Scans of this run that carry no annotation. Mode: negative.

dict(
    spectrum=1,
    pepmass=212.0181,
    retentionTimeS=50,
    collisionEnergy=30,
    peaks=[(148.112, 100), (146.097, 45), (141.000, 32), (92.049, 31), (156.012, 23), (136.043, 23)]
)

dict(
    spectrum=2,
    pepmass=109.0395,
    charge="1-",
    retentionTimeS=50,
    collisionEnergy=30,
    peaks=[(109.040, 100), (82.029, 37)]
)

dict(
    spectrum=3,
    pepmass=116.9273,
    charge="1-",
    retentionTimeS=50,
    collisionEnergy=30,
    peaks=[(116.927, 100), (99.925, 22), (90.008, 1)]
)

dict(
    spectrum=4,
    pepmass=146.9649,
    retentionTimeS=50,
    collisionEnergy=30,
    peaks=[(92.945, 100), (79.979, 97), (78.220, 91), (79.010, 91)]
)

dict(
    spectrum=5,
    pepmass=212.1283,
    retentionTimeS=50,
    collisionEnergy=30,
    peaks=[(148.112, 100), (146.097, 45), (92.049, 28), (141.000, 28), (156.012, 22), (136.043, 20)]
)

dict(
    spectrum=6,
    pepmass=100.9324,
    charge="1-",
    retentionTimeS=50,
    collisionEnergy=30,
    peaks=[(100.932, 100), (99.925, 76), (100.925, 18), (100.967, 3)]
)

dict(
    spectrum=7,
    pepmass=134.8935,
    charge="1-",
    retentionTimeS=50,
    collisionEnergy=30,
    peaks=[(134.894, 100), (70.827, 1)]
)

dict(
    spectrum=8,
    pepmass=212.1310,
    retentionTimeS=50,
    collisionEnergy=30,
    peaks=[(148.112, 100), (146.097, 49), (92.049, 30), (141.000, 27), (136.043, 21), (156.012, 19), (134.027, 7)]
)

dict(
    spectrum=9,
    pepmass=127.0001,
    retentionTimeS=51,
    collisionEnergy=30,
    peaks=[(102.017, 100)]
)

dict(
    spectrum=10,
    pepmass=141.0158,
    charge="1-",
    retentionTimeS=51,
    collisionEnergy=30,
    peaks=[(141.019, 100), (78.880, 25), (106.898, 21)]
)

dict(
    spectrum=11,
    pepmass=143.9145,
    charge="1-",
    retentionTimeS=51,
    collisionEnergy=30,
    peaks=[(99.925, 100), (143.915, 16)]
)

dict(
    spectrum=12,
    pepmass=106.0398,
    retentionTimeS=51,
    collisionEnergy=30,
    peaks=[(106.040, 100)]
)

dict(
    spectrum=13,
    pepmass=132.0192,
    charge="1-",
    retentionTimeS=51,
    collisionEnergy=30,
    peaks=[(91.029, 100), (77.013, 84), (126.897, 45)]
)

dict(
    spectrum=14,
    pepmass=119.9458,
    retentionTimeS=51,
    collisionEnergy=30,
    peaks=[(79.029, 100)]
)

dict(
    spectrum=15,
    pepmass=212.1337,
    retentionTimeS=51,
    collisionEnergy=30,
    peaks=[(148.112, 100), (146.097, 48), (141.000, 36), (92.049, 29), (136.043, 24), (156.012, 20)]
)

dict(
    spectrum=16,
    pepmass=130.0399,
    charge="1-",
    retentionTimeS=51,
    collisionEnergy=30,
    peaks=[(130.040, 100), (89.013, 20), (89.881, 16), (88.436, 13), (100.676, 12), (90.676, 12)]
)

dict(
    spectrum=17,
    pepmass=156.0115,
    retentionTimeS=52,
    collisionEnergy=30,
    peaks=[(156.011, 100), (92.049, 45), (129.045, 2), (79.980, 1), (113.875, 1), (119.949, 1)]
)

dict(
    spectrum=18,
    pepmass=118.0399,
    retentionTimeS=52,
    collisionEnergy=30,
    peaks=[(118.040, 100), (100.925, 89), (91.029, 63), (97.913, 9), (95.011, 8), (80.113, 8)]
)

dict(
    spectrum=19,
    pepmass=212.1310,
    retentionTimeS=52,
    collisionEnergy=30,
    peaks=[(148.112, 100), (146.097, 44), (92.049, 33), (141.000, 32), (156.011, 23), (136.043, 21)]
)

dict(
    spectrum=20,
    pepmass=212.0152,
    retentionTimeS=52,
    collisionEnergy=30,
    peaks=[(148.112, 100), (146.097, 45), (141.001, 32), (92.049, 30), (136.042, 21), (156.012, 19), (212.011, 6), (134.027, 5)]
)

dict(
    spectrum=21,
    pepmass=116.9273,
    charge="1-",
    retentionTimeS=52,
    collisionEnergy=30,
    peaks=[(116.927, 100), (99.925, 24), (90.008, 1)]
)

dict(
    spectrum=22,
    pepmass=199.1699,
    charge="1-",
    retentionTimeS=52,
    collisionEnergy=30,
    peaks=[(199.170, 100), (92.927, 3), (156.894, 1), (116.971, 1)]
)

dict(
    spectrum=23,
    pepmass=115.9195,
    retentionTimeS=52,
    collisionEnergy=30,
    peaks=[(115.919, 100), (89.013, 79), (99.925, 12), (97.083, 8)]
)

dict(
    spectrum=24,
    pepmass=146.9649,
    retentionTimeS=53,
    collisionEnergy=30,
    peaks=[(104.886, 100), (131.013, 81), (119.994, 76), (77.023, 74), (127.848, 71), (111.075, 70), (70.917, 70), (118.034, 67), (75.945, 65), (75.060, 64)]
)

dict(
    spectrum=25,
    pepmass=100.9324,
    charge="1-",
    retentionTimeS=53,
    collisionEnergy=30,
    peaks=[(100.932, 100), (71.951, 1)]
)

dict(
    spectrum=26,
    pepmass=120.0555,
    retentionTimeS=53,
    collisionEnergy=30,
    peaks=[(120.055, 100), (85.044, 5)]
)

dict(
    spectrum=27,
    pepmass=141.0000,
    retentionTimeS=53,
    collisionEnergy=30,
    peaks=[(72.138, 100)]
)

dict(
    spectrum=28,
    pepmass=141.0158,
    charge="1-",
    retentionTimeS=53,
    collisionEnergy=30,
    peaks=[(141.020, 100), (94.744, 16), (80.117, 16)]
)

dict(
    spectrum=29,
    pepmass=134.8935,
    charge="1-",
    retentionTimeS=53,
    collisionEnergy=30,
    peaks=[(134.894, 100), (99.925, 2), (95.943, 1), (85.948, 1)]
)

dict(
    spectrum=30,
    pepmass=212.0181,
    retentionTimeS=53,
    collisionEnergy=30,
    peaks=[(148.112, 100), (146.096, 42), (92.049, 30), (141.000, 27), (136.043, 20), (156.011, 19), (134.027, 6)]
)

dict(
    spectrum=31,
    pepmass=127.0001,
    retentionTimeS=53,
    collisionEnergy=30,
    peaks=[(86.793, 100)]
)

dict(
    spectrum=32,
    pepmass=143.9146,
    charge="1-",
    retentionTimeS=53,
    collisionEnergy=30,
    peaks=[(99.925, 100), (143.915, 10)]
)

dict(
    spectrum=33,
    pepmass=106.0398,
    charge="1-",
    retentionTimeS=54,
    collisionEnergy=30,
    peaks=[(106.040, 100), (90.008, 4), (79.029, 3), (84.210, 3), (75.730, 3)]
)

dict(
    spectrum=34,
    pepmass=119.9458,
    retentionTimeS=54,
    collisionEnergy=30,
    peaks=[(98.249, 100)]
)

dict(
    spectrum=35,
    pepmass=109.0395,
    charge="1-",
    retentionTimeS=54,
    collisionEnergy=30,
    peaks=[(109.039, 100), (82.028, 19), (93.883, 15)]
)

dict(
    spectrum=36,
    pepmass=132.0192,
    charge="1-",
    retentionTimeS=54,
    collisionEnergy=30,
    peaks=[(77.013, 100), (91.029, 49), (132.019, 31), (117.870, 30), (107.960, 30)]
)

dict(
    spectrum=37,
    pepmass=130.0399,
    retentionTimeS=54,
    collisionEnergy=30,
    peaks=[(130.040, 100), (89.013, 18), (93.400, 10)]
)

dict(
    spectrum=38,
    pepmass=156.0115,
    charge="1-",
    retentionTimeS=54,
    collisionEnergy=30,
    peaks=[(156.012, 100), (92.049, 44), (129.045, 3), (79.980, 2), (101.013, 2), (78.972, 2), (81.070, 1)]
)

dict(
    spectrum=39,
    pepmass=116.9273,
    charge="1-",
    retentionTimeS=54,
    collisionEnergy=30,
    peaks=[(116.927, 100), (99.925, 22), (90.008, 1)]
)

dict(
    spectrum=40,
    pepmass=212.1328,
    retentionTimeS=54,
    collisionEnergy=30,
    peaks=[(148.112, 100), (146.097, 47), (92.049, 29), (141.000, 29), (136.042, 23), (156.011, 18)]
)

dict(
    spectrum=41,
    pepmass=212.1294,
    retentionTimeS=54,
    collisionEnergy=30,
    peaks=[(148.112, 100), (146.096, 47), (92.049, 32), (141.000, 29), (136.043, 22), (156.011, 17), (134.027, 6)]
)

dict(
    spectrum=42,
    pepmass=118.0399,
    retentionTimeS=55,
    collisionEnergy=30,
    peaks=[(118.038, 100), (100.925, 70), (91.029, 59), (95.109, 10)]
)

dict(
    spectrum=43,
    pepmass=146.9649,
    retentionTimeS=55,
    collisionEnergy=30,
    peaks=[(93.744, 100), (90.195, 95), (78.360, 91), (89.512, 87)]
)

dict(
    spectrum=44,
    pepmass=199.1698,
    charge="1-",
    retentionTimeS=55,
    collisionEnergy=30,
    peaks=[(199.170, 100), (92.927, 2), (156.894, 1), (116.928, 1)]
)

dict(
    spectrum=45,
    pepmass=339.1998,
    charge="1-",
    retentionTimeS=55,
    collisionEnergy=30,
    peaks=[(339.200, 100), (183.011, 5), (174.991, 1), (92.927, 1), (81.876, 1)]
)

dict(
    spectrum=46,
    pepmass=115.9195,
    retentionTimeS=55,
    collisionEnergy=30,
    peaks=[(115.920, 100), (89.013, 56), (99.924, 15)]
)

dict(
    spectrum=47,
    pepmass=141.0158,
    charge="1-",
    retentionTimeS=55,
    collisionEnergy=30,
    peaks=[(141.020, 100), (114.008, 54), (105.011, 47)]
)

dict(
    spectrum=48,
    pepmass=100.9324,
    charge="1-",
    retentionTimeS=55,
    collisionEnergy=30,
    peaks=[(100.932, 100), (99.925, 80), (100.925, 16), (100.966, 2)]
)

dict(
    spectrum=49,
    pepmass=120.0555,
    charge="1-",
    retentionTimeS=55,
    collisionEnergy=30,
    peaks=[(120.055, 100), (92.990, 6)]
)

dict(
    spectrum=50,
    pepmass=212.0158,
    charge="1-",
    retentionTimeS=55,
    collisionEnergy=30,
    peaks=[(148.112, 100), (146.097, 44), (92.049, 32), (141.001, 31), (136.043, 22), (156.012, 20)]
)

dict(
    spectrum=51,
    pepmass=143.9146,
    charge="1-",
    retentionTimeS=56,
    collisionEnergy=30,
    peaks=[(99.925, 100), (143.914, 12), (118.885, 2)]
)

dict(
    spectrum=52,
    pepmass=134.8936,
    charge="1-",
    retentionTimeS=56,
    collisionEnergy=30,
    peaks=[(134.894, 100), (99.925, 1), (102.898, 1)]
)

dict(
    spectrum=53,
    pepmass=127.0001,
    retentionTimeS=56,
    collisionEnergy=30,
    peaks=[(73.409, 100), (71.737, 99), (108.149, 89), (121.098, 89)]
)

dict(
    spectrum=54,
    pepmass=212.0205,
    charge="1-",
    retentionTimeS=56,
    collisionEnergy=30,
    peaks=[(148.112, 100), (146.097, 42), (141.000, 32), (92.049, 28), (136.042, 25), (156.011, 22), (134.027, 6)]
)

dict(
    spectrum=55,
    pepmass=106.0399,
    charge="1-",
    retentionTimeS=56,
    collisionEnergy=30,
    peaks=[(106.040, 100), (75.889, 2)]
)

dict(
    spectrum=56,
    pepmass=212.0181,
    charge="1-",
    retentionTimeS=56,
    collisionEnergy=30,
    peaks=[(148.112, 100), (146.097, 47), (141.000, 30), (92.049, 29), (136.043, 20), (156.011, 17), (134.027, 5)]
)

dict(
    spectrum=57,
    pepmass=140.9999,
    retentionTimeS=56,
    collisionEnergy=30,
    peaks=[(111.400, 100), (113.062, 92), (97.525, 90)]
)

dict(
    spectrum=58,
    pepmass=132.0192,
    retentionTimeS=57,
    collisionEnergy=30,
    peaks=[(77.013, 100), (91.029, 47), (132.020, 26)]
)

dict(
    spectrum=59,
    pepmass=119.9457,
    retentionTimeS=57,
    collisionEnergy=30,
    peaks=[(113.297, 100), (103.347, 88), (75.123, 73)]
)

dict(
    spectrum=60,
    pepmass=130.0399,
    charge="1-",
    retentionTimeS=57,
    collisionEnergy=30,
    peaks=[(130.040, 100), (89.013, 13), (100.686, 10)]
)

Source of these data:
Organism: Homo sapiens
MS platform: Thermo Q Exactive HF hybrid Orbitrap
Time: 12 days
Material: iPSC-derived cardiomyocytes
Mass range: lowmz
Treatment: fatty acid supplementation
Genotype: wild type
Method: reversed phase C18, negative mode
Title: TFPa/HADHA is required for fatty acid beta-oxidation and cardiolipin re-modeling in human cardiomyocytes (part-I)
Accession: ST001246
